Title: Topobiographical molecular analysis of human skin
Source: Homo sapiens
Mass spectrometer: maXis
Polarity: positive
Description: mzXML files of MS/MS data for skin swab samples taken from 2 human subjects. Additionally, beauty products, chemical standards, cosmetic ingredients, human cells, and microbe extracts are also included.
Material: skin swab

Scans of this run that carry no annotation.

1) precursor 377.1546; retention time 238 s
picco 105.0325 int. 76
picco 141.1142 int. 30
picco 160.9912 int. 58
picco 163.0758 int. 73
picco 179.0012 int. 39
picco 191.0612 int. 26
picco 197.0118 int. 77
picco 215.0203 int. 48
picco 255.0502 int. 29
picco 258.1009 int. 999
picco 259.1037 int. 34
picco 277.0717 int. 56
picco 295.0833 int. 53
picco 313.0948 int. 54
picco 341.1481 int. 34
picco 357.2267 int. 34
picco 359.2534 int. 30
picco 361.2351 int. 30

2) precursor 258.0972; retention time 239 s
picco 105.0333 int. 542
picco 106.0367 int. 34
picco 160.9895 int. 30
picco 163.0750 int. 999
picco 164.0789 int. 151
picco 165.0792 int. 22
picco 179.0004 int. 27
picco 197.0109 int. 23
picco 215.0193 int. 25
picco 239.1276 int. 333
picco 240.1297 int. 107
picco 241.1350 int. 16
picco 258.1003 int. 431

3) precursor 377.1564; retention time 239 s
picco 105.0331 int. 83
picco 129.8687 int. 38
picco 160.9876 int. 56
picco 162.0647 int. 66
picco 169.0705 int. 41
picco 179.0019 int. 56
picco 197.0138 int. 100
picco 215.0228 int. 49
picco 216.1656 int. 41
picco 258.0997 int. 999
picco 259.1048 int. 118
picco 260.0957 int. 70
picco 267.1094 int. 44
picco 295.0853 int. 90
picco 307.1965 int. 52
picco 313.0939 int. 101
picco 347.7085 int. 39
picco 359.2494 int. 51

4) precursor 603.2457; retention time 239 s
picco 163.0787 int. 27
picco 193.0817 int. 31
picco 210.1571 int. 27
picco 259.0911 int. 36
picco 259.1663 int. 26
picco 261.1093 int. 271
picco 262.1090 int. 78
picco 309.1964 int. 39
picco 358.4109 int. 28
picco 365.0444 int. 26
picco 365.1347 int. 999
picco 365.1934 int. 58
picco 366.1373 int. 164
picco 367.1455 int. 49
picco 367.2016 int. 32
picco 385.1193 int. 32
picco 492.2997 int. 31
picco 528.6929 int. 27

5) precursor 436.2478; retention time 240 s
picco 124.0425 int. 86
picco 135.1158 int. 67
picco 166.0081 int. 67
picco 213.1124 int. 306
picco 217.1370 int. 86
picco 223.0882 int. 83
picco 227.1288 int. 432
picco 228.1325 int. 110
picco 229.1100 int. 70
picco 231.1225 int. 352
picco 232.1247 int. 145
picco 235.0340 int. 70
picco 245.1369 int. 290
picco 246.1396 int. 175
picco 284.0651 int. 83
picco 383.2103 int. 129
picco 401.2169 int. 999
picco 433.2176 int. 97

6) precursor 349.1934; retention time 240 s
picco 97.9927 int. 47
picco 131.1087 int. 47
picco 146.0420 int. 59
picco 156.0738 int. 49
picco 159.0961 int. 49
picco 179.0073 int. 47
picco 203.1041 int. 47
picco 208.1128 int. 47
picco 213.0462 int. 49
picco 229.0859 int. 53
picco 246.0693 int. 51
picco 258.0983 int. 61
picco 305.1335 int. 51
picco 305.2029 int. 49
picco 315.1962 int. 49
picco 320.1038 int. 47
picco 333.1999 int. 80
picco 349.1969 int. 999

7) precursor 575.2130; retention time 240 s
picco 161.0607 int. 44
picco 261.1073 int. 391
picco 262.1108 int. 93
picco 264.1768 int. 47
picco 275.1625 int. 51
picco 290.1151 int. 46
picco 298.2066 int. 44
picco 330.1917 int. 47
picco 335.1772 int. 61
picco 337.1027 int. 999
picco 338.1063 int. 344
picco 338.2020 int. 58
picco 339.1051 int. 135
picco 340.0681 int. 72
picco 365.1334 int. 111
picco 521.3369 int. 51
picco 537.3335 int. 61
picco 538.3409 int. 53

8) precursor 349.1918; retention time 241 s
picco 93.0748 int. 113
picco 107.0841 int. 142
picco 121.0647 int. 128
picco 151.1066 int. 85
picco 155.1066 int. 96
picco 157.0564 int. 92
picco 183.0975 int. 85
picco 193.0782 int. 152
picco 196.1046 int. 96
picco 209.1163 int. 135
picco 215.1348 int. 81
picco 231.0974 int. 89
picco 281.1673 int. 85
picco 284.0483 int. 85
picco 293.1743 int. 138
picco 299.0896 int. 89
picco 313.2086 int. 103
picco 349.1967 int. 999

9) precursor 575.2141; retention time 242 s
picco 119.0865 int. 49
picco 149.0947 int. 47
picco 195.0925 int. 46
picco 222.9913 int. 46
picco 227.1231 int. 64
picco 261.1093 int. 489
picco 262.1114 int. 62
picco 265.1179 int. 49
picco 283.1477 int. 51
picco 309.2033 int. 64
picco 312.1539 int. 47
picco 337.1032 int. 999
picco 338.1072 int. 186
picco 340.0735 int. 73
picco 358.0820 int. 51
picco 401.8937 int. 47
picco 446.3059 int. 53
picco 521.3333 int. 69

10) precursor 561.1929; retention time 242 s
picco 112.9886 int. 125
picco 137.0548 int. 111
picco 160.9895 int. 191
picco 179.0000 int. 191
picco 197.0092 int. 251
picco 215.0207 int. 285
picco 261.1109 int. 265
picco 262.1096 int. 115
picco 295.0844 int. 125
picco 313.0912 int. 94
picco 323.0792 int. 999
picco 324.0803 int. 265
picco 325.0840 int. 101
picco 341.0898 int. 421
picco 342.0909 int. 212
picco 415.2110 int. 111
picco 515.1924 int. 470
picco 517.1871 int. 108

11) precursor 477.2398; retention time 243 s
picco 105.0334 int. 361
picco 106.0369 int. 35
picco 117.0911 int. 129
picco 123.0446 int. 23
picco 163.0751 int. 999
picco 164.0783 int. 80
picco 165.0798 int. 22
picco 239.1273 int. 590
picco 240.1301 int. 100
picco 241.1295 int. 13
picco 459.2582 int. 11
picco 475.2689 int. 19

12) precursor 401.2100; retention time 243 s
picco 105.0326 int. 100
picco 125.0966 int. 168
picco 137.0944 int. 77
picco 157.0877 int. 124
picco 163.0744 int. 139
picco 167.0730 int. 80
picco 171.1025 int. 142
picco 189.0530 int. 86
picco 213.1139 int. 337
picco 216.1334 int. 86
picco 227.1265 int. 434
picco 228.1288 int. 148
picco 245.1381 int. 133
picco 280.0917 int. 77
picco 383.1992 int. 89
picco 387.2342 int. 115
picco 391.2282 int. 77
picco 401.2149 int. 999

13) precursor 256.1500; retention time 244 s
picco 105.0331 int. 233
picco 106.0359 int. 15
picco 117.0011 int. 15
picco 117.0901 int. 114
picco 123.0433 int. 14
picco 160.9893 int. 11
picco 163.0751 int. 999
picco 164.0784 int. 97
picco 165.0801 int. 19
picco 177.0667 int. 10
picco 179.0027 int. 12
picco 197.0808 int. 19
picco 209.0645 int. 11
picco 215.0237 int. 12
picco 239.1263 int. 64

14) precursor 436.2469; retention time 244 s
picco 97.1013 int. 86
picco 111.0435 int. 105
picco 119.0866 int. 89
picco 143.1018 int. 86
picco 213.1110 int. 241
picco 227.1268 int. 284
picco 231.1214 int. 122
picco 245.1358 int. 241
picco 273.0887 int. 99
picco 305.1778 int. 119
picco 316.1642 int. 96
picco 318.0974 int. 102
picco 319.1490 int. 122
picco 383.2031 int. 267
picco 384.2065 int. 115
picco 401.2160 int. 999
picco 402.2145 int. 201
picco 434.2130 int. 148

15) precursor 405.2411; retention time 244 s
picco 105.0355 int. 44
picco 107.0863 int. 48
picco 125.0949 int. 210
picco 135.0813 int. 55
picco 143.1039 int. 82
picco 171.1002 int. 207
picco 189.1113 int. 174
picco 217.1431 int. 642
picco 218.1445 int. 78
picco 227.1269 int. 292
picco 245.1379 int. 999
picco 246.1389 int. 149
picco 295.1849 int. 50
picco 369.2260 int. 361
picco 370.2307 int. 159
picco 387.2360 int. 977
picco 388.2397 int. 267
picco 389.2458 int. 48

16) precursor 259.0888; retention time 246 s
picco 99.0445 int. 59
picco 105.0326 int. 69
picco 117.0960 int. 59
picco 121.1019 int. 79
picco 123.1187 int. 71
picco 131.0860 int. 64
picco 135.1228 int. 62
picco 163.0763 int. 113
picco 164.0773 int. 219
picco 191.1445 int. 66
picco 197.1027 int. 74
picco 207.1103 int. 59
picco 228.1000 int. 69
picco 238.1134 int. 66
picco 239.1362 int. 66
picco 257.1347 int. 69
picco 257.2462 int. 98
picco 259.0919 int. 999

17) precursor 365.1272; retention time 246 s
picco 99.0425 int. 392
picco 119.0854 int. 594
picco 121.0275 int. 297
picco 123.0768 int. 297
picco 138.0598 int. 311
picco 164.0874 int. 311
picco 167.0672 int. 675
picco 182.0875 int. 297
picco 185.0980 int. 365
picco 239.1023 int. 365
picco 243.0936 int. 486
picco 249.1478 int. 297
picco 293.1914 int. 324
picco 323.0797 int. 513
picco 329.1990 int. 297
picco 347.1934 int. 311
picco 363.1777 int. 999
picco 363.2128 int. 459

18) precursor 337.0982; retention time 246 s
picco 109.0683 int. 574
picco 135.1205 int. 574
picco 155.0869 int. 574
picco 167.0627 int. 874
picco 182.0794 int. 549
picco 183.1003 int. 524
picco 185.9929 int. 524
picco 199.0333 int. 624
picco 207.1418 int. 624
picco 219.0969 int. 574
picco 221.0954 int. 574
picco 227.0563 int. 549
picco 232.1414 int. 524
picco 247.1340 int. 624
picco 319.2011 int. 574
picco 321.1708 int. 549
picco 335.1524 int. 599
picco 335.2080 int. 999

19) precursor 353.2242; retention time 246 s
picco 93.0729 int. 66
picco 99.0801 int. 77
picco 111.0791 int. 75
picco 121.0932 int. 64
picco 157.0889 int. 77
picco 167.0986 int. 66
picco 184.0674 int. 75
picco 198.0500 int. 75
picco 233.0917 int. 64
picco 247.0997 int. 69
picco 254.1371 int. 72
picco 325.1247 int. 66
picco 332.2253 int. 69
picco 333.2027 int. 66
picco 335.2064 int. 66
picco 342.1661 int. 77
picco 351.2120 int. 282
picco 353.2294 int. 999

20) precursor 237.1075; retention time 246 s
picco 95.0822 int. 30
picco 103.1422 int. 39
picco 105.0326 int. 584
picco 106.0354 int. 52
picco 109.0995 int. 39
picco 115.0779 int. 30
picco 117.0925 int. 39
picco 120.0431 int. 30
picco 150.0820 int. 48
picco 151.1140 int. 31
picco 163.0742 int. 999
picco 164.0776 int. 137
picco 165.0745 int. 30
picco 177.1290 int. 30
picco 191.0996 int. 39
picco 217.0346 int. 39
picco 226.0987 int. 36
picco 235.1408 int. 37

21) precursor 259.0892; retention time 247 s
picco 106.0375 int. 48
picco 107.0883 int. 50
picco 119.0822 int. 50
picco 121.0997 int. 50
picco 123.1187 int. 56
picco 155.1141 int. 46
picco 163.0170 int. 46
picco 163.0727 int. 108
picco 164.0745 int. 131
picco 165.0773 int. 62
picco 166.0901 int. 52
picco 176.0695 int. 52
picco 201.1876 int. 71
picco 214.1300 int. 48
picco 230.1162 int. 50
picco 241.1356 int. 46
picco 257.2537 int. 50
picco 259.0925 int. 999

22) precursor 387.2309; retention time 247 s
picco 97.1032 int. 60
picco 111.0435 int. 51
picco 122.0599 int. 55
picco 125.0966 int. 81
picco 131.0837 int. 51
picco 161.1566 int. 51
picco 171.0999 int. 132
picco 172.1075 int. 79
picco 189.1104 int. 104
picco 196.0852 int. 53
picco 202.0458 int. 60
picco 211.1351 int. 55
picco 259.2046 int. 87
picco 274.0686 int. 53
picco 293.2076 int. 70
picco 351.1200 int. 55
picco 369.2233 int. 104
picco 387.2365 int. 999

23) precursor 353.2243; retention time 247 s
picco 96.0754 int. 59
picco 99.0425 int. 59
picco 102.0447 int. 59
picco 137.1223 int. 69
picco 148.9879 int. 59
picco 163.1516 int. 69
picco 197.1361 int. 64
picco 215.1028 int. 64
picco 223.1042 int. 61
picco 235.1316 int. 64
picco 252.1284 int. 61
picco 269.1897 int. 61
picco 295.1760 int. 84
picco 335.1821 int. 64
picco 336.1916 int. 66
picco 351.1765 int. 95
picco 351.2119 int. 345
picco 353.2289 int. 999

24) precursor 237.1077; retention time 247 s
picco 97.9927 int. 39
picco 99.0425 int. 36
picco 101.0610 int. 43
picco 105.0328 int. 472
picco 106.0308 int. 36
picco 107.0842 int. 38
picco 117.0924 int. 53
picco 123.0403 int. 41
picco 131.0882 int. 34
picco 140.0808 int. 39
picco 145.0682 int. 36
picco 157.0166 int. 38
picco 163.0748 int. 999
picco 164.0762 int. 123
picco 181.1229 int. 34
picco 209.0949 int. 44
picco 219.0937 int. 48
picco 230.1072 int. 39

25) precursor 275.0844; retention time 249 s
picco 98.0675 int. 67
picco 109.0983 int. 52
picco 111.1168 int. 60
picco 123.0370 int. 52
picco 133.1013 int. 52
picco 145.1017 int. 57
picco 155.1091 int. 57
picco 161.0934 int. 57
picco 161.1338 int. 57
picco 163.1134 int. 55
picco 247.0777 int. 57
picco 257.2479 int. 90
picco 258.2407 int. 57
picco 265.1373 int. 62
picco 273.0656 int. 55
picco 273.1414 int. 62
picco 273.1707 int. 55
picco 275.0879 int. 999

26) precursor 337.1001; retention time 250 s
picco 95.0492 int. 39
picco 120.0801 int. 38
picco 149.0850 int. 35
picco 186.0660 int. 49
picco 186.1284 int. 36
picco 189.1322 int. 35
picco 193.1866 int. 33
picco 195.1008 int. 36
picco 205.0865 int. 33
picco 210.1051 int. 36
picco 228.9956 int. 39
picco 231.1760 int. 38
picco 241.1633 int. 42
picco 260.1785 int. 36
picco 302.1472 int. 35
picco 303.1917 int. 39
picco 335.2173 int. 118
picco 337.1031 int. 999

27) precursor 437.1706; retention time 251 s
picco 105.0693 int. 108
picco 123.0459 int. 82
picco 130.0749 int. 74
picco 161.0985 int. 85
picco 181.0453 int. 71
picco 182.0525 int. 74
picco 187.0735 int. 76
picco 197.0244 int. 76
picco 201.1133 int. 113
picco 235.1299 int. 105
picco 317.1365 int. 85
picco 349.1928 int. 79
picco 377.1608 int. 195
picco 378.1574 int. 113
picco 401.2170 int. 93
picco 435.1863 int. 125
picco 435.2680 int. 280
picco 437.1743 int. 999

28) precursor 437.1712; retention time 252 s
picco 117.0687 int. 182
picco 131.0836 int. 175
picco 134.1055 int. 189
picco 142.0761 int. 238
picco 149.0098 int. 189
picco 181.0522 int. 196
picco 207.0730 int. 182
picco 211.0948 int. 279
picco 221.1603 int. 189
picco 235.1373 int. 517
picco 246.1441 int. 273
picco 283.1526 int. 217
picco 295.1497 int. 307
picco 298.1722 int. 189
picco 333.1752 int. 182
picco 377.1542 int. 999
picco 378.1631 int. 335
picco 435.2708 int. 922

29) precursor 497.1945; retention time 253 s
picco 127.1125 int. 32
picco 174.1017 int. 35
picco 179.1084 int. 31
picco 232.0292 int. 31
picco 235.1315 int. 63
picco 259.0930 int. 999
picco 260.0963 int. 187
picco 261.1086 int. 480
picco 262.1130 int. 132
picco 301.1389 int. 31
picco 337.1044 int. 37
picco 347.1228 int. 31
picco 378.2154 int. 31
picco 379.2098 int. 40
picco 441.3050 int. 44
picco 461.3879 int. 32
picco 495.2225 int. 60
picco 497.1960 int. 354

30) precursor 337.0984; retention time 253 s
picco 105.0300 int. 705
picco 147.0818 int. 676
picco 147.1131 int. 793
picco 151.1018 int. 705
picco 181.0640 int. 676
picco 182.0606 int. 646
picco 185.1207 int. 793
picco 205.1179 int. 646
picco 207.1388 int. 646
picco 217.0491 int. 676
picco 219.1367 int. 646
picco 222.0985 int. 705
picco 266.9955 int. 646
picco 268.1273 int. 676
picco 277.1414 int. 705
picco 301.0940 int. 705
picco 315.0621 int. 793
picco 335.2210 int. 999

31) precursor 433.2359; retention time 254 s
picco 97.0998 int. 23
picco 107.0863 int. 17
picco 117.0710 int. 24
picco 125.0956 int. 35
picco 163.0729 int. 15
picco 171.1010 int. 65
picco 189.1121 int. 61
picco 227.1269 int. 525
picco 228.1316 int. 68
picco 235.1309 int. 16
picco 245.1382 int. 999
picco 246.1396 int. 142
picco 397.2196 int. 235
picco 398.2280 int. 69
picco 415.2318 int. 475
picco 416.2342 int. 121
picco 417.2375 int. 41
picco 433.2296 int. 31

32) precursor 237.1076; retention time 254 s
picco 97.0660 int. 60
picco 97.1013 int. 55
picco 105.0332 int. 731
picco 106.0375 int. 103
picco 115.0738 int. 217
picco 123.0459 int. 55
picco 125.0945 int. 67
picco 135.1136 int. 110
picco 163.0739 int. 999
picco 164.0811 int. 127
picco 171.0981 int. 55
picco 175.1106 int. 65
picco 197.0134 int. 67
picco 207.0645 int. 55
picco 209.0484 int. 143
picco 226.1256 int. 81
picco 227.1232 int. 86
picco 229.0726 int. 91

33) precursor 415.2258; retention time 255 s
picco 107.0871 int. 74
picco 119.0900 int. 50
picco 131.0886 int. 54
picco 143.1091 int. 50
picco 153.0905 int. 50
picco 165.1232 int. 50
picco 171.1006 int. 142
picco 189.1137 int. 66
picco 193.1012 int. 62
picco 225.1152 int. 66
picco 227.1263 int. 107
picco 234.1147 int. 56
picco 259.0916 int. 60
picco 261.1075 int. 223
picco 341.1595 int. 56
picco 361.2333 int. 64
picco 397.2211 int. 120
picco 415.2295 int. 999

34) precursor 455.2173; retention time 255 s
picco 119.0823 int. 47
picco 125.0967 int. 47
picco 127.1082 int. 47
picco 151.1076 int. 47
picco 161.1315 int. 49
picco 162.0995 int. 58
picco 163.0832 int. 56
picco 189.1735 int. 52
picco 203.1298 int. 52
picco 209.1153 int. 49
picco 213.1090 int. 52
picco 245.0975 int. 47
picco 261.1258 int. 51
picco 377.6632 int. 51
picco 452.2668 int. 62
picco 453.2111 int. 66
picco 453.2669 int. 54
picco 455.2242 int. 999

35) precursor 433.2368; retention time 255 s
picco 105.0694 int. 107
picco 107.0822 int. 126
picco 125.0973 int. 114
picco 171.0982 int. 131
picco 187.1281 int. 74
picco 189.1085 int. 134
picco 227.1268 int. 501
picco 228.1307 int. 92
picco 231.1219 int. 74
picco 235.1360 int. 107
picco 245.1369 int. 999
picco 246.1380 int. 129
picco 259.1514 int. 79
picco 397.2210 int. 270
picco 398.2265 int. 146
picco 415.2316 int. 337
picco 416.2302 int. 94
picco 431.1979 int. 144

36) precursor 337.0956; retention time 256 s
picco 99.0466 int. 301
picco 100.0463 int. 328
picco 107.0513 int. 287
picco 136.0814 int. 356
picco 171.0306 int. 301
picco 191.0842 int. 328
picco 193.1067 int. 287
picco 201.0553 int. 315
picco 213.1625 int. 397
picco 219.1310 int. 315
picco 251.1258 int. 287
picco 265.1506 int. 328
picco 281.0943 int. 301
picco 284.1726 int. 342
picco 296.1676 int. 383
picco 299.0246 int. 315
picco 335.1770 int. 712
picco 335.2157 int. 999

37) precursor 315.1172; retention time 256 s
picco 93.0691 int. 57
picco 105.0336 int. 290
picco 131.0861 int. 69
picco 136.0883 int. 57
picco 141.0922 int. 55
picco 143.1066 int. 59
picco 149.0594 int. 999
picco 150.0632 int. 213
picco 163.1111 int. 67
picco 201.1286 int. 64
picco 211.1355 int. 69
picco 217.1138 int. 64
picco 219.1870 int. 72
picco 233.0754 int. 57
picco 236.1053 int. 64
picco 242.0969 int. 59
picco 279.1885 int. 92
picco 283.1079 int. 57

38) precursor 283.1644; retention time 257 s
picco 99.0485 int. 41
picco 107.0487 int. 999
picco 108.0518 int. 61
picco 123.0768 int. 32
picco 131.0814 int. 32
picco 133.0660 int. 102
picco 170.0646 int. 36
picco 175.1080 int. 69
picco 181.1567 int. 36
picco 187.1090 int. 34
picco 189.1283 int. 291
picco 190.1298 int. 51
picco 224.0496 int. 35
picco 225.1699 int. 32
picco 227.2031 int. 41
picco 247.1966 int. 34
picco 250.1188 int. 35
picco 283.1677 int. 205

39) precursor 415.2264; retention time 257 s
picco 107.0852 int. 41
picco 125.0610 int. 39
picco 125.0952 int. 82
picco 151.0774 int. 38
picco 153.0888 int. 31
picco 171.1002 int. 131
picco 189.1122 int. 141
picco 227.1284 int. 365
picco 235.1311 int. 35
picco 261.1055 int. 49
picco 279.1907 int. 37
picco 361.2323 int. 33
picco 377.2381 int. 43
picco 379.2438 int. 58
picco 397.2208 int. 148
picco 398.2258 int. 39
picco 399.2347 int. 39
picco 415.2310 int. 999

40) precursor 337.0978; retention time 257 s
picco 111.0435 int. 423
picco 141.0874 int. 404
picco 175.0975 int. 480
picco 183.0976 int. 461
picco 199.1568 int. 442
picco 209.1542 int. 749
picco 236.0916 int. 788
picco 249.1855 int. 442
picco 258.0984 int. 442
picco 259.1087 int. 423
picco 292.2046 int. 461
picco 303.1919 int. 423
picco 309.1502 int. 807
picco 310.1131 int. 480
picco 319.2188 int. 461
picco 329.1269 int. 596
picco 335.1801 int. 884
picco 335.2141 int. 999

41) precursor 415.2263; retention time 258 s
picco 119.0822 int. 37
picco 125.0957 int. 133
picco 171.1001 int. 146
picco 175.1136 int. 31
picco 181.0507 int. 25
picco 189.1113 int. 125
picco 211.0977 int. 28
picco 227.1268 int. 407
picco 228.1308 int. 49
picco 229.1299 int. 25
picco 245.1457 int. 67
picco 261.1062 int. 36
picco 263.1244 int. 27
picco 375.1633 int. 30
picco 397.2210 int. 132
picco 398.2177 int. 53
picco 401.1846 int. 22
picco 415.2312 int. 999

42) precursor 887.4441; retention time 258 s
picco 107.0505 int. 166
picco 145.0993 int. 95
picco 157.1013 int. 99
picco 181.0507 int. 124
picco 183.1137 int. 155
picco 264.1509 int. 95
picco 305.1057 int. 102
picco 415.2322 int. 124
picco 433.2498 int. 99
picco 455.2247 int. 999
picco 456.2238 int. 526
picco 485.7793 int. 102
picco 507.2866 int. 102
picco 520.7003 int. 99
picco 615.3184 int. 106
picco 631.5458 int. 102
picco 634.8427 int. 95
picco 741.2162 int. 95

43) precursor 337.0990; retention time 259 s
picco 119.0193 int. 32
picco 138.0854 int. 32
picco 149.1044 int. 37
picco 149.1399 int. 29
picco 150.0625 int. 36
picco 150.9821 int. 30
picco 188.1519 int. 34
picco 193.1176 int. 30
picco 211.0936 int. 57
picco 221.1041 int. 35
picco 258.0631 int. 56
picco 264.1121 int. 57
picco 266.0940 int. 34
picco 300.6802 int. 30
picco 319.1548 int. 34
picco 320.2283 int. 32
picco 335.2209 int. 42
picco 337.1032 int. 999

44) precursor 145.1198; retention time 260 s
picco 103.0739 int. 178
picco 104.0092 int. 42
picco 104.0763 int. 48
picco 105.0326 int. 69
picco 105.0700 int. 66
picco 107.0842 int. 63
picco 109.0993 int. 54
picco 110.1048 int. 75
picco 113.0300 int. 60
picco 115.0745 int. 60
picco 117.0920 int. 229
picco 118.0950 int. 57
picco 122.0185 int. 66
picco 127.1103 int. 90
picco 128.1120 int. 63
picco 143.1089 int. 69
picco 145.1224 int. 999

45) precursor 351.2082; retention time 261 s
picco 96.0832 int. 74
picco 122.0884 int. 68
picco 139.0098 int. 74
picco 161.0102 int. 71
picco 169.0109 int. 65
picco 183.1002 int. 74
picco 193.1176 int. 71
picco 207.0959 int. 81
picco 222.1578 int. 81
picco 240.8948 int. 65
picco 295.2237 int. 68
picco 306.1588 int. 65
picco 317.1866 int. 65
picco 333.2042 int. 68
picco 335.0977 int. 68
picco 342.6957 int. 71
picco 349.1925 int. 307
picco 351.2121 int. 999

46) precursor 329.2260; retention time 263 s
picco 105.0332 int. 274
picco 109.0970 int. 82
picco 147.1204 int. 96
picco 149.0587 int. 999
picco 151.1149 int. 96
picco 153.0977 int. 92
picco 155.1079 int. 123
picco 157.1202 int. 226
picco 163.0728 int. 150
picco 167.0652 int. 110
picco 195.1814 int. 92
picco 235.0950 int. 86
picco 267.0898 int. 116
picco 268.2639 int. 120
picco 275.2066 int. 113
picco 291.1973 int. 215
picco 293.2086 int. 335
picco 311.2218 int. 198

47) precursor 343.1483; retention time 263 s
picco 93.0729 int. 40
picco 105.0323 int. 222
picco 108.0864 int. 44
picco 115.0533 int. 38
picco 137.0571 int. 62
picco 153.0878 int. 74
picco 157.0814 int. 41
picco 163.0739 int. 999
picco 164.0795 int. 110
picco 167.1080 int. 57
picco 211.1376 int. 65
picco 251.7971 int. 41
picco 291.1934 int. 59
picco 309.2032 int. 66
picco 325.0924 int. 49
picco 327.2108 int. 49
picco 341.1986 int. 69
picco 341.2638 int. 69

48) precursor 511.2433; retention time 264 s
picco 143.1120 int. 96
picco 147.1156 int. 92
picco 156.1061 int. 89
picco 165.0867 int. 92
picco 199.1315 int. 103
picco 208.0727 int. 92
picco 226.1823 int. 89
picco 248.9626 int. 92
picco 249.1572 int. 149
picco 267.0810 int. 152
picco 317.1689 int. 92
picco 330.2676 int. 113
picco 335.3999 int. 89
picco 477.3243 int. 99
picco 493.3130 int. 131
picco 509.2709 int. 120
picco 509.3137 int. 117
picco 511.2490 int. 999

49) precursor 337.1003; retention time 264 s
picco 105.0326 int. 49
picco 135.0835 int. 45
picco 135.1136 int. 36
picco 136.0859 int. 39
picco 147.0806 int. 37
picco 151.0777 int. 40
picco 158.0896 int. 40
picco 167.1089 int. 37
picco 199.0585 int. 34
picco 231.0491 int. 45
picco 235.1580 int. 39
picco 257.9833 int. 36
picco 293.1641 int. 37
picco 307.1512 int. 39
picco 318.0264 int. 45
picco 335.1832 int. 136
picco 335.2252 int. 45
picco 337.1042 int. 999

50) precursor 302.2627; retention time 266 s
picco 92.0534 int. 28
picco 95.0861 int. 28
picco 107.0724 int. 29
picco 183.1752 int. 57
picco 234.2249 int. 51
picco 236.2352 int. 258
picco 237.2396 int. 71
picco 238.2453 int. 29
picco 248.2388 int. 60
picco 249.2175 int. 78
picco 264.2327 int. 51
picco 266.2470 int. 999
picco 267.2483 int. 172
picco 268.2524 int. 61
picco 282.1409 int. 63
picco 284.1840 int. 32
picco 284.2585 int. 56
picco 302.2649 int. 67

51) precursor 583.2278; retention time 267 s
picco 102.0648 int. 537
picco 129.0815 int. 350
picco 133.0853 int. 650
picco 133.1021 int. 350
picco 142.9853 int. 337
picco 167.0704 int. 375
picco 177.1131 int. 412
picco 199.1231 int. 337
picco 229.1582 int. 437
picco 234.0993 int. 362
picco 267.1524 int. 475
picco 337.1023 int. 524
picco 401.6826 int. 350
picco 448.1855 int. 362
picco 564.2566 int. 449
picco 567.3136 int. 350
picco 581.2885 int. 575
picco 581.3630 int. 999

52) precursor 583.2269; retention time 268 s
picco 126.0634 int. 402
picco 169.1005 int. 402
picco 177.0893 int. 402
picco 183.0949 int. 447
picco 201.1284 int. 432
picco 211.1410 int. 402
picco 268.1566 int. 462
picco 291.1727 int. 447
picco 337.1008 int. 596
picco 365.1342 int. 432
picco 386.9691 int. 462
picco 417.4826 int. 432
picco 484.5181 int. 417
picco 564.3530 int. 582
picco 579.3431 int. 402
picco 580.3278 int. 566
picco 581.2153 int. 686
picco 581.3618 int. 999

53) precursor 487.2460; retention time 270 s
picco 125.0958 int. 149
picco 133.1022 int. 88
picco 171.0980 int. 85
picco 189.1087 int. 103
picco 227.1260 int. 754
picco 228.1281 int. 110
picco 245.1387 int. 302
picco 261.1063 int. 149
picco 262.1150 int. 96
picco 281.1374 int. 79
picco 299.1468 int. 210
picco 300.1524 int. 88
picco 329.0258 int. 90
picco 451.2325 int. 101
picco 469.2402 int. 999
picco 470.2467 int. 239
picco 471.2476 int. 103
picco 484.2687 int. 77

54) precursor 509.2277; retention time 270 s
picco 113.0596 int. 87
picco 123.0393 int. 123
picco 124.9520 int. 87
picco 124.9920 int. 105
picco 125.0943 int. 87
picco 127.0744 int. 101
picco 146.0949 int. 94
picco 160.9900 int. 94
picco 183.0969 int. 90
picco 273.1449 int. 119
picco 301.8432 int. 98
picco 308.1764 int. 94
picco 356.6778 int. 90
picco 397.6880 int. 90
picco 437.0304 int. 87
picco 507.2142 int. 101
picco 507.2613 int. 127
picco 509.2335 int. 999

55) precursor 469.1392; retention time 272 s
picco 158.1071 int. 313
picco 191.1472 int. 397
picco 205.0752 int. 337
picco 209.1519 int. 482
picco 235.1651 int. 313
picco 243.1217 int. 337
picco 261.1091 int. 999
picco 297.1673 int. 325
picco 298.1586 int. 313
picco 299.0828 int. 337
picco 331.1787 int. 337
picco 348.1571 int. 385
picco 397.2537 int. 337
picco 414.0733 int. 325
picco 449.2896 int. 349
picco 451.2380 int. 325
picco 466.2560 int. 602
picco 467.2544 int. 831

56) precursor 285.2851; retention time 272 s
picco 105.0346 int. 67
picco 113.0600 int. 54
picco 123.1187 int. 46
picco 125.0968 int. 52
picco 153.0903 int. 50
picco 162.1070 int. 52
picco 169.1273 int. 59
picco 198.0304 int. 46
picco 240.2321 int. 581
picco 241.2339 int. 184
picco 244.2390 int. 61
picco 249.1791 int. 46
picco 265.0986 int. 61
picco 267.2007 int. 46
picco 268.1501 int. 50
picco 268.1957 int. 50
picco 283.1546 int. 82
picco 285.2889 int. 999

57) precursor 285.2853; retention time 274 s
picco 105.0681 int. 93
picco 106.0867 int. 73
picco 107.0863 int. 86
picco 109.0310 int. 73
picco 111.0833 int. 76
picco 143.1090 int. 83
picco 145.0659 int. 80
picco 147.1470 int. 73
picco 151.1483 int. 80
picco 177.0955 int. 73
picco 185.1024 int. 83
picco 206.1986 int. 80
picco 230.2159 int. 80
picco 240.2325 int. 504
picco 247.0966 int. 83
picco 251.1635 int. 80
picco 266.2231 int. 93
picco 285.2866 int. 999

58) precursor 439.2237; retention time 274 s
picco 115.0534 int. 76
picco 116.0686 int. 85
picco 125.0877 int. 82
picco 132.0821 int. 72
picco 207.1373 int. 110
picco 215.0534 int. 79
picco 234.1602 int. 76
picco 257.1507 int. 79
picco 302.1177 int. 117
picco 343.1894 int. 72
picco 375.2151 int. 76
picco 377.2513 int. 72
picco 405.2410 int. 110
picco 424.2234 int. 79
picco 436.2801 int. 120
picco 436.7273 int. 76
picco 437.2846 int. 107
picco 439.2285 int. 999

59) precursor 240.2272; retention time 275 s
picco 105.0323 int. 461
picco 106.0334 int. 97
picco 133.0325 int. 54
picco 139.1083 int. 65
picco 157.0166 int. 60
picco 160.9951 int. 57
picco 163.0744 int. 999
picco 164.0774 int. 188
picco 169.0886 int. 77
picco 171.1163 int. 63
picco 203.1438 int. 68
picco 205.1123 int. 57
picco 207.0816 int. 63
picco 210.1485 int. 63
picco 217.1195 int. 74
picco 223.1665 int. 63
picco 227.0593 int. 60
picco 240.2308 int. 288

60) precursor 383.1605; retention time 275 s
picco 103.0574 int. 106
picco 121.1061 int. 123
picco 128.0625 int. 102
picco 157.1038 int. 94
picco 165.1256 int. 94
picco 171.1085 int. 102
picco 193.1204 int. 106
picco 197.1334 int. 94
picco 209.1237 int. 98
picco 217.0873 int. 94
picco 219.0779 int. 94
picco 221.1160 int. 143
picco 323.1443 int. 250
picco 324.1540 int. 139
picco 351.2095 int. 135
picco 381.1866 int. 217
picco 381.2176 int. 106
picco 383.1638 int. 999

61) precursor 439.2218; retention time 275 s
picco 121.0975 int. 69
picco 145.0970 int. 69
picco 157.1038 int. 69
picco 175.1132 int. 75
picco 193.0900 int. 89
picco 203.1126 int. 75
picco 213.1159 int. 69
picco 220.1061 int. 75
picco 234.2027 int. 75
picco 236.1418 int. 75
picco 238.1165 int. 75
picco 321.1790 int. 89
picco 407.1982 int. 75
picco 436.2669 int. 155
picco 437.2248 int. 83
picco 437.2415 int. 78
picco 437.2533 int. 81
picco 439.2278 int. 999

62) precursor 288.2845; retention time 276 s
picco 99.0821 int. 315
picco 106.0855 int. 986
picco 113.0604 int. 592
picco 113.0956 int. 565
picco 137.1293 int. 394
picco 143.0923 int. 381
picco 171.1189 int. 315
picco 198.2208 int. 329
picco 211.1065 int. 394
picco 221.1929 int. 381
picco 235.1805 int. 315
picco 236.2305 int. 460
picco 237.2246 int. 315
picco 242.2500 int. 447
picco 254.2470 int. 947
picco 272.0515 int. 329
picco 272.2570 int. 999
picco 286.2858 int. 421

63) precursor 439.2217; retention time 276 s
picco 123.0834 int. 468
picco 171.1111 int. 468
picco 194.1136 int. 553
picco 201.1268 int. 659
picco 214.1708 int. 468
picco 216.0457 int. 553
picco 219.1309 int. 553
picco 227.1252 int. 914
picco 245.0787 int. 786
picco 304.1516 int. 595
picco 317.0380 int. 489
picco 324.1683 int. 468
picco 325.1391 int. 531
picco 385.1722 int. 468
picco 419.2314 int. 468
picco 420.2782 int. 489
picco 436.2720 int. 999
picco 437.2526 int. 659

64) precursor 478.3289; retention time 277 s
picco 97.0269 int. 61
picco 99.0446 int. 100
picco 105.0714 int. 63
picco 133.0968 int. 61
picco 158.0797 int. 70
picco 203.0872 int. 58
picco 215.1146 int. 75
picco 261.1096 int. 93
picco 271.1581 int. 58
picco 310.1832 int. 63
picco 316.2806 int. 588
picco 317.2857 int. 114
picco 318.2925 int. 128
picco 423.2333 int. 89
picco 441.2495 int. 63
picco 443.2567 int. 75
picco 444.3260 int. 140
picco 478.3354 int. 999

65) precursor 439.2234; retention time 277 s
picco 93.0729 int. 76
picco 101.0251 int. 73
picco 115.9786 int. 67
picco 126.0970 int. 70
picco 169.9999 int. 73
picco 173.0934 int. 67
picco 173.1562 int. 76
picco 201.1370 int. 67
picco 211.0776 int. 70
picco 211.1623 int. 76
picco 215.8764 int. 84
picco 245.0759 int. 64
picco 293.2119 int. 78
picco 346.2347 int. 70
picco 421.2531 int. 76
picco 423.3326 int. 73
picco 437.2511 int. 182
picco 439.2287 int. 999

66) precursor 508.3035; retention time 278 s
picco 101.0586 int. 111
picco 111.0426 int. 202
picco 129.0544 int. 62
picco 201.1122 int. 218
picco 211.1317 int. 67
picco 224.1896 int. 58
picco 273.1678 int. 999
picco 274.1729 int. 162
picco 289.2188 int. 80
picco 291.1756 int. 60
picco 401.2166 int. 723
picco 402.2212 int. 209
picco 473.2726 int. 763
picco 474.2769 int. 220
picco 475.2789 int. 124
picco 491.2813 int. 138
picco 493.3133 int. 62
picco 505.2691 int. 56

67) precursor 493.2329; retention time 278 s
picco 99.0426 int. 57
picco 101.0595 int. 114
picco 111.0423 int. 210
picco 112.0557 int. 63
picco 129.0534 int. 74
picco 183.1014 int. 135
picco 201.1087 int. 170
picco 273.1682 int. 999
picco 274.1737 int. 189
picco 275.1729 int. 97
picco 291.1781 int. 105
picco 349.1300 int. 63
picco 401.2127 int. 627
picco 402.2205 int. 290
picco 473.2728 int. 381
picco 474.2812 int. 194
picco 491.2537 int. 69
picco 493.2372 int. 366

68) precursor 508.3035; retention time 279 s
picco 101.0603 int. 245
picco 111.0430 int. 116
picco 197.0889 int. 109
picco 201.1105 int. 271
picco 273.1691 int. 661
picco 274.1735 int. 155
picco 291.1777 int. 149
picco 334.1489 int. 109
picco 401.2173 int. 672
picco 402.2123 int. 222
picco 403.2225 int. 192
picco 473.2734 int. 999
picco 474.2710 int. 275
picco 475.2678 int. 132
picco 505.2752 int. 119
picco 505.3087 int. 172
picco 506.3031 int. 139
picco 508.2982 int. 119

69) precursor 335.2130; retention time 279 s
picco 101.0651 int. 143
picco 107.0390 int. 149
picco 119.0855 int. 155
picco 123.1144 int. 291
picco 149.0607 int. 399
picco 150.0652 int. 268
picco 151.0660 int. 256
picco 151.0995 int. 137
picco 156.1087 int. 137
picco 165.1129 int. 131
picco 199.1625 int. 155
picco 217.0670 int. 143
picco 229.1554 int. 137
picco 243.1009 int. 143
picco 279.2253 int. 208
picco 288.2188 int. 137
picco 320.1540 int. 137
picco 335.2175 int. 999

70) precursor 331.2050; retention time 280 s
picco 105.0321 int. 188
picco 106.0355 int. 77
picco 118.0886 int. 47
picco 125.0967 int. 173
picco 133.0968 int. 71
picco 143.1070 int. 137
picco 149.0586 int. 999
picco 153.0911 int. 95
picco 153.1298 int. 53
picco 157.0865 int. 55
picco 171.1010 int. 343
picco 184.0513 int. 49
picco 189.1109 int. 323
picco 190.1143 int. 73
picco 277.2162 int. 73
picco 279.1914 int. 131
picco 280.1981 int. 75
picco 309.9627 int. 51

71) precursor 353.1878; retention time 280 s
picco 131.0860 int. 64
picco 158.1048 int. 61
picco 161.0810 int. 64
picco 171.0514 int. 66
picco 171.1020 int. 64
picco 183.1004 int. 64
picco 189.1160 int. 66
picco 219.0957 int. 64
picco 236.0992 int. 66
picco 261.2156 int. 80
picco 278.1819 int. 64
picco 281.1343 int. 85
picco 287.0386 int. 64
picco 301.0943 int. 72
picco 334.1997 int. 69
picco 335.1974 int. 82
picco 351.2097 int. 239
picco 353.1918 int. 999

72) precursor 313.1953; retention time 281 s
picco 105.0322 int. 342
picco 137.0921 int. 72
picco 147.0843 int. 89
picco 149.0578 int. 999
picco 150.0640 int. 149
picco 155.1068 int. 72
picco 165.0976 int. 80
picco 191.1061 int. 86
picco 218.0786 int. 77
picco 229.1553 int. 129
picco 233.1908 int. 118
picco 249.1904 int. 72
picco 257.1890 int. 126
picco 259.1664 int. 98
picco 279.1952 int. 256
picco 280.2000 int. 106
picco 280.2673 int. 89
picco 311.2556 int. 83

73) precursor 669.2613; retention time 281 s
picco 91.0552 int. 816
picco 115.0513 int. 732
picco 133.0739 int. 450
picco 141.0780 int. 500
picco 154.0794 int. 599
picco 169.1001 int. 999
picco 293.2166 int. 466
picco 335.1090 int. 450
picco 337.1028 int. 899
picco 341.2109 int. 516
picco 355.0729 int. 500
picco 365.1330 int. 882
picco 529.2649 int. 550
picco 537.7512 int. 466
picco 607.8654 int. 516
picco 635.3445 int. 533
picco 641.2917 int. 599
picco 667.3636 int. 616

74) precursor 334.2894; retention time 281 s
picco 105.0313 int. 341
picco 106.0383 int. 122
picco 109.1037 int. 88
picco 122.9248 int. 165
picco 130.0796 int. 79
picco 149.0594 int. 999
picco 150.0620 int. 295
picco 151.0636 int. 88
picco 189.1114 int. 122
picco 223.1336 int. 82
picco 242.1031 int. 82
picco 279.1914 int. 125
picco 280.2584 int. 113
picco 297.1676 int. 85
picco 298.2729 int. 225
picco 316.2837 int. 731
picco 317.2855 int. 195
picco 334.2940 int. 655
